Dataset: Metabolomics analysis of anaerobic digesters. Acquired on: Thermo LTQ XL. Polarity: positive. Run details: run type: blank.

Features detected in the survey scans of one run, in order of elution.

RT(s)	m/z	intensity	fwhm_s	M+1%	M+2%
3	60.044	3.8e5	5	-	-
5	88.075	3.0e5	4	2	-
6	152.959	2.1e4	7	-	-
8	382.028	5.6e3	19	-	-
8	164.110	1.9e5	7	-	-
9	96.921	8.6e3	25	-	-
9	336.310	4.8e3	5	-	-
10	124.087	5.6e3	6	-	-
10	289.112	5.5e3	30	-	-
11	80.993	8.6e3	16	-	-
16	59.060	3.6e5	4	-	-
17	112.895	1.5e4	9	-	-
19	60.044	3.7e5	4	-	-
19	64.015	3.7e5	4	-	-
19	89.079	8.1e3	21	-	-
20	468.391	6.4e3	17	-	-
21	206.024	5.5e3	32	-	-
22	239.106	5.8e3	26	-	-
23	59.060	3.7e5	8	-	-
23	88.075	3.2e5	9	-	-
23	540.447	4.8e3	17	-	-
24	325.072	1.6e4	18	-	-
24	118.086	1.2e4	12	-	-
24	567.328	5.3e3	10	-	-
25	59.060	3.7e5	7	-	-
25	358.367	5.9e3	12	-	-
26	81.987	3.2e4	9	-	-
27	286.102	5.5e3	11	-	-
28	130.158	2.2e4	15	-	-
28	136.061	6.0e3	23	-	-
29	164.110	2.0e5	19	-	-
29	81.044	1.0e4	11	-	-
29	571.219	5.0e3	23	-	-
32	286.108	1.4e4	17	-	-
32	131.081	6.1e3	8	-	-
33	427.378	3.9e4	5	26	-
33	465.332	7.6e3	6	-	-
33	444.404	4.9e3	5	-	-
34	371.101	1.2e4	5	-	-
35	368.028	8.6e3	15	-	-
